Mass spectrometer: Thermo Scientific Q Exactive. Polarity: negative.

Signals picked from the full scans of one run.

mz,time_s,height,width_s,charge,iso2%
228.039,576,5.5e4,10,-,-
89.926,576,5.0e4,10,-,-
310.043,576,4.0e4,14,-,-
272.099,577,2.0e5,18,-,-
268.122,577,1.9e5,13,-,-
204.055,577,1.3e5,18,-,-
294.094,577,1.3e5,14,-,-
246.028,577,8.4e4,18,-,-
265.148,577,8.3e4,13,-,-
250.112,577,7.3e4,10,-,-
151.061,577,6.9e4,129,-,-
155.071,577,6.1e4,8,-,-
199.134,577,5.1e4,21,-,-
136.016,577,4.9e4,24,-,-
129.728,577,4.6e4,14,-,-
248.024,577,4.4e4,10,-,-
288.077,579,4.0e5,15,-,-
188.046,579,3.2e5,14,-,-
92.928,579,2.0e5,6,-,-
140.964,579,1.5e5,20,-,-
228.064,579,1.2e5,17,-,-
317.102,579,1.1e5,10,-,-
136.863,579,1.0e5,10,-,-
94.925,579,9.5e4,11,-,-
98.967,579,9.1e4,24,-,-
115.921,579,6.5e4,13,-,-
448.196,579,5.9e4,8,-,-
94.951,579,4.4e4,21,-,-
186.113,579,4.0e4,8,-,-
318.055,580,7.9e4,15,-,-
365.167,580,7.5e4,8,-,-
118.969,580,7.3e4,69,-,-
248.057,580,7.1e4,7,-,-
358.048,580,5.6e4,13,-,-
88.998,580,4.7e4,81,-,-
276.044,581,1.3e5,17,-,-
138.988,581,1.0e5,17,-,-
130.116,581,8.3e4,14,-,-
130.059,581,6.8e4,18,-,-
130.118,581,6.6e4,17,-,-
129.992,581,4.9e4,8,-,-
103.004,581,4.8e4,61,-,-
130.126,581,4.7e4,17,-,-
312.038,581,4.6e4,10,-,-
124.040,581,3.7e4,37,-,-
130.144,581,3.7e4,17,-,-
270.216,581,3.7e4,10,-,-
253.217,583,1.8e5,24,-,-
130.066,583,1.5e5,7,-,-
293.176,583,1.4e5,22,-,-
158.989,583,4.7e4,41,-,-
130.022,583,4.3e4,17,-,-
289.080,583,4.2e4,13,-,-
126.056,583,4.2e4,31,-,-
116.934,583,3.9e4,21,-,-
228.932,584,1.6e5,44,-,-
270.943,584,1.0e5,44,-,-
136.863,584,9.3e4,14,-,-
175.984,584,8.6e4,27,-,-
123.989,584,8.3e4,10,-,-
215.010,584,7.0e4,8,-,-
160.935,584,6.2e4,22,-,-
310.935,584,5.2e4,11,-,-
220.945,584,4.4e4,38,-,-
354.102,584,4.0e4,11,-,-
133.050,586,1.3e5,33,-,-
128.072,586,9.8e4,37,-,-
131.071,586,8.1e4,36,-,-
294.904,586,7.0e4,41,-,-
244.906,587,3.9e4,40,-,-
236.992,587,3.8e4,33,-,-
117.019,588,3.2e5,67,-,-
158.939,588,8.0e4,20,-,-
215.129,588,5.4e4,18,-,-
121.944,588,5.0e4,6,-,-
89.051,588,4.9e4,48,-,-
301.121,590,8.5e4,10,-,-
115.071,591,2.6e5,203,-,-
141.070,591,1.7e5,30,-,-
148.101,593,2.5e5,19,-,-
206.002,593,1.4e5,21,-,-
234.976,594,2.5e5,38,-,-
147.987,594,2.4e5,11,-,-
319.077,594,1.9e5,16,-,-
140.964,594,1.7e5,28,-,-
188.036,594,1.5e5,20,-,-
246.981,594,1.3e5,72,-,-
294.001,594,7.9e4,17,-,-
244.032,594,5.1e4,20,-,-
233.021,596,2.8e5,21,-,-
149.043,596,1.5e5,23,-,-
141.071,596,1.4e5,9,-,-
324.006,596,9.4e4,19,-,-
232.026,596,9.2e4,20,-,-
306.033,596,8.1e4,19,-,-
270.039,596,7.7e4,17,-,-
126.020,596,6.9e4,44,-,-
290.056,596,5.7e4,19,-,-
208.000,596,4.7e4,21,-,-
336.011,596,4.5e4,11,-,-
312.050,596,3.8e4,21,-,-
123.989,597,1.1e5,43,-,-
149.041,597,7.3e4,21,-,-
264.022,597,5.0e4,20,-,-
359.973,597,4.2e4,19,-,-
207.945,597,4.1e4,31,-,-
100.040,598,1.3e5,24,-,-
222.012,598,6.5e4,23,-,-
326.001,598,4.4e4,20,-,-
136.863,600,4.7e4,11,-,-
105.989,601,4.0e5,78,-,-
218.006,601,1.9e5,34,1,-
86.000,601,1.0e5,133,-,-
202.029,601,8.0e4,33,-,-
151.043,601,4.8e4,20,-,-
175.996,601,3.7e4,29,-,-
144.030,603,1.6e5,36,-,-
147.986,603,1.6e5,17,-,-
115.004,603,1.1e5,11,-,-
220.996,603,6.0e4,34,-,-
236.971,604,1.0e5,33,-,-
256.996,604,7.4e4,27,-,-
179.035,604,4.1e4,20,-,-
223.020,606,1.7e5,33,-,-
235.974,606,8.2e4,37,-,-
299.006,606,5.6e4,31,-,-
130.034,606,5.0e4,47,-,-
240.964,606,4.9e4,26,-,-
222.915,606,4.7e4,24,-,-
283.029,606,4.5e4,30,-,-
206.950,606,3.7e4,41,-,-
143.991,607,1.1e5,65,-,-
130.061,608,8.5e4,82,-,-
132.982,611,3.0e5,23,-,-
254.171,611,2.2e5,7,-,-
297.157,611,1.9e5,9,-,-
199.098,611,1.4e5,7,-,-
129.019,611,1.2e5,11,-,-
380.164,611,9.2e4,7,-,-
132.030,611,8.5e4,14,-,-
156.121,611,5.2e4,9,-,-
320.143,611,4.1e4,6,-,-
280.957,611,3.9e4,34,-,-
156.943,611,3.7e4,27,-,-
174.105,613,3.5e5,9,1,-
90.971,613,3.2e5,14,-,-
221.951,613,3.2e5,10,-,-
134.061,613,1.2e5,10,-,-
201.113,613,1.1e5,7,-,-
142.996,613,9.0e4,20,-,-
261.944,613,8.9e4,10,-,-
94.030,613,8.7e4,16,-,-
144.975,613,8.6e4,19,-,-
159.015,613,6.6e4,32,-,-
361.156,613,6.0e4,9,-,-
96.960,613,5.5e4,9,-,-
327.916,613,4.4e4,9,-,-
122.994,613,4.0e4,20,-,-
112.937,613,3.9e4,9,-,-
221.067,614,2.0e5,9,-,-
237.092,614,1.5e5,7,-,-
105.019,614,1.2e5,13,-,-
182.057,614,8.0e4,6,-,-
108.029,614,6.9e4,12,-,-
133.014,614,5.6e4,37,-,-
112.040,614,4.9e4,24,-,-
218.044,614,4.6e4,9,-,-
152.072,614,4.5e4,10,-,-
182.010,614,4.2e4,7,-,-
281.039,614,3.9e4,9,-,-
171.066,616,2.1e5,9,-,-
108.022,616,1.2e5,9,-,-
127.077,616,1.2e5,9,-,-
224.057,616,9.1e4,7,-,-
343.072,616,8.7e4,7,-,-
185.082,616,8.1e4,94,-,-
171.041,616,7.4e4,7,-,-
135.030,616,6.5e4,24,-,-
259.057,616,6.2e4,7,-,-
173.057,616,6.2e4,6,-,-
272.883,616,5.9e4,17,-,-
192.061,616,5.6e4,7,-,-
125.097,616,5.3e4,12,-,-
109.029,616,5.3e4,9,-,-
139.043,616,4.8e4,13,-,-
213.077,616,4.6e4,7,-,-
217.108,616,4.4e4,9,-,-
200.068,616,3.8e4,7,-,-
215.093,616,3.8e4,16,-,-
348.140,617,3.1e5,7,-,-
106.041,617,2.9e5,10,-,-
117.929,617,2.3e5,14,1,-
99.926,617,1.5e5,16,-,-
195.906,617,1.4e5,19,-,-
114.934,617,1.1e5,14,-,-
135.895,617,7.3e4,19,-,-
118.927,617,6.9e4,14,-,-
287.065,617,5.2e4,9,-,-
283.142,617,5.0e4,7,-,-
157.051,617,4.9e4,53,-,-
189.077,617,4.5e4,23,-,-
107.036,617,4.2e4,14,-,-
192.911,617,4.0e4,21,-,-
132.057,617,3.9e4,16,-,-
173.082,619,2.0e5,10,-,-
160.089,619,1.1e5,9,-,-
125.036,619,5.1e4,80,-,-
240.155,619,4.5e4,6,-,-
136.892,620,2.1e5,19,-,-
95.010,620,5.6e4,16,-,-
76.970,621,3.5e5,19,-,-
72.993,621,9.8e4,64,-,-
130.135,623,2.9e5,6,-,-
235.073,623,1.3e5,10,-,-
122.072,623,7.5e4,9,-,-
82.030,623,7.1e4,109,-,-
166.062,623,5.5e4,9,-,-
313.120,624,2.3e5,9,1,-
308.013,624,1.2e5,6,-,-
236.953,624,1.0e5,28,-,-
432.084,624,3.9e4,13,-,-
281.108,626,3.0e5,11,-,-
406.108,626,1.2e5,18,-,-
251.097,626,8.1e4,13,-,-
124.007,627,3.9e5,6,-,-
145.014,627,2.2e5,11,-,-
115.921,627,7.7e4,21,-,-
249.981,627,7.2e4,10,-,-
136.077,627,3.7e4,14,-,-
99.047,627,3.7e4,71,-,-
276.054,628,2.1e5,11,-,-
130.041,628,1.9e5,8,-,-
216.043,628,1.6e5,10,-,-
134.061,628,1.5e5,13,-,-
119.947,628,1.1e5,18,-,-
250.982,628,6.7e4,14,-,-
186.104,628,6.2e4,121,-,-
417.060,628,5.7e4,11,-,-
358.024,628,5.3e4,13,-,-
443.079,628,4.6e4,10,-,-
236.002,628,4.5e4,11,-,-
586.178,630,4.2e5,11,1,5
181.064,630,3.6e5,14,1,-
399.096,630,2.2e5,11,-,-
354.032,630,1.9e5,13,-,-
107.050,630,1.8e5,16,-,-
356.029,630,1.3e5,13,-,-
441.081,630,1.1e5,11,-,-
162.056,630,1.0e5,11,-,-
208.935,630,9.9e4,17,-,-
279.992,630,9.0e4,10,-,-
133.053,630,7.1e4,10,-,-
218.040,630,3.9e4,8,-,-
278.035,630,3.7e4,14,-,-
789.235,631,1.2e5,11,1,-
180.992,631,1.2e5,16,-,-
278.044,631,9.1e4,18,-,-
468.100,631,5.4e4,16,-,-
236.024,631,4.5e4,20,-,-
608.160,633,7.8e4,16,-,-
218.022,633,7.4e4,27,-,-
421.079,633,6.6e4,18,-,-
602.152,633,4.5e4,11,-,-
465.125,633,3.7e4,16,-,-
72.009,634,3.6e4,16,-,-
196.994,636,1.5e5,64,-,-
278.001,636,1.0e5,23,-,-
235.954,637,1.3e5,27,-,-
427.087,637,9.5e4,24,-,-
141.071,637,7.0e4,6,-,-
95.010,637,6.6e4,6,-,-
284.052,638,2.5e5,34,-,-
344.073,638,9.3e4,34,-,-
260.007,638,5.0e4,41,-,-
420.105,640,7.1e4,14,-,-
287.026,640,3.8e4,16,-,-
245.043,641,1.3e5,9,-,-
115.004,641,6.6e4,11,-,-
141.092,643,4.7e4,112,-,-
560.165,643,3.6e4,13,-,-
308.013,644,1.3e5,30,1,-
159.066,644,8.3e4,18,-,-
379.091,644,6.9e4,16,-,-
130.135,646,2.3e5,27,-,-
180.145,646,1.8e5,13,-,-
242.041,646,1.3e5,28,-,-
158.127,646,6.3e4,27,-,-
324.044,646,6.2e4,25,-,-
76.970,647,4.0e5,25,-,-
95.980,647,2.6e5,74,-,-
348.006,647,4.8e4,24,-,-
121.014,648,6.3e4,64,-,-
319.128,648,5.0e4,11,-,-
397.102,648,3.7e4,15,-,-
116.057,650,2.0e5,10,1,-
116.090,650,1.4e5,8,-,-
122.022,650,1.0e5,25,-,-
534.151,650,8.3e4,20,-,-
95.010,650,7.6e4,23,-,-
120.020,650,7.2e4,61,-,-
114.937,650,6.5e4,28,-,-
116.050,650,5.1e4,8,-,-
81.046,650,5.0e4,27,-,-
116.097,650,3.8e4,16,-,-
130.041,651,2.0e5,17,-,-
292.034,651,1.8e5,17,-,-
96.977,651,1.6e5,73,-,-
135.971,651,1.3e5,70,-,-
120.016,651,1.0e5,61,-,-
127.897,651,1.0e5,13,-,-
250.145,651,8.6e4,74,-,-
198.954,651,7.8e4,88,-,-
274.061,651,7.5e4,10,-,-
238.067,651,7.3e4,17,-,-
134.866,651,7.1e4,17,-,-
130.060,651,6.7e4,7,-,-
262.028,651,4.6e4,20,-,-
174.030,651,4.0e4,18,-,-
146.082,651,3.8e4,10,-,-
200.054,653,2.0e5,17,-,-
349.092,653,1.6e5,11,-,-
233.151,653,1.5e5,10,-,-
132.868,653,1.4e5,20,-,-
289.071,653,9.2e4,13,-,-
294.029,653,7.5e4,14,-,-
222.016,653,6.9e4,27,-,-
258.083,653,6.9e4,15,-,-
190.040,653,6.6e4,17,-,-
254.107,653,6.4e4,11,-,-
214.049,653,6.2e4,20,-,-
258.921,653,6.0e4,40,-,-
136.863,653,5.1e4,14,-,-
291.066,653,4.7e4,7,-,-
276.932,653,4.5e4,33,-,-
220.179,653,3.6e4,61,-,-
125.900,654,2.0e5,21,-,-
125.899,654,1.6e5,14,-,-
114.056,654,7.3e4,20,-,-
351.087,654,6.8e4,11,-,-
232.013,654,5.6e4,11,-,-
234.041,654,4.8e4,8,-,-
155.108,654,4.6e4,7,-,-
137.027,654,4.3e4,7,-,-
149.945,654,4.1e4,13,-,-
117.115,655,1.7e5,20,-,-
225.015,655,1.3e5,20,-,-
134.865,655,8.4e4,18,-,-
213.015,655,6.1e4,24,-,-
147.946,655,5.9e4,17,-,-
225.052,655,5.5e4,20,-,-
180.926,655,4.9e4,34,-,-
232.050,655,4.8e4,15,-,-
122.993,655,4.4e4,38,-,-
99.045,655,3.9e4,17,-,-
126.905,657,4.0e5,143,-,-
227.005,657,3.6e4,44,-,-
134.973,658,5.7e4,47,-,-
164.035,658,4.5e4,45,-,-
80.012,658,4.4e4,37,-,-
157.098,660,8.2e4,17,-,-
87.020,661,3.9e4,51,-,-
164.978,661,3.7e4,24,-,-
101.061,662,2.5e5,199,-,-
130.060,664,6.7e4,14,-,-
166.014,664,6.6e4,40,-,-
74.962,664,3.7e4,17,-,-
116.058,665,6.7e4,16,-,-
232.979,665,5.6e4,75,-,-
76.970,667,4.0e5,34,-,-
154.947,667,2.9e5,73,-,-
122.967,667,4.3e4,33,-,-
166.957,667,3.8e4,16,-,-
162.960,668,2.7e5,31,-,-
131.035,668,2.6e5,14,-,-
112.986,668,2.2e5,27,-,-
204.971,668,2.0e5,33,-,-
270.943,668,1.1e5,30,-,-
211.000,668,1.0e5,47,-,-
183.005,668,9.0e4,51,-,-
144.975,668,7.7e4,38,-,-
204.913,668,6.2e4,27,-,-
101.981,670,5.8e4,37,-,-
94.951,671,7.8e4,28,-,-
96.985,671,4.6e4,27,-,-
244.906,671,4.1e4,24,-,-
184.968,671,3.7e4,21,-,-
176.984,672,9.9e4,67,-,-
130.061,672,7.3e4,23,-,-
248.973,672,7.2e4,118,-,-
143.991,672,7.0e4,41,-,-
182.989,672,5.8e4,31,-,-
181.009,674,3.6e5,40,-,-
228.932,674,1.8e5,23,-,-
188.939,674,1.8e5,27,-,-
100.986,674,1.2e5,51,-,-
286.974,674,4.8e4,37,-,-
310.935,674,4.4e4,19,-,-
334.897,674,3.7e4,16,-,-
95.010,675,6.9e4,13,-,-
294.904,675,5.8e4,19,-,-
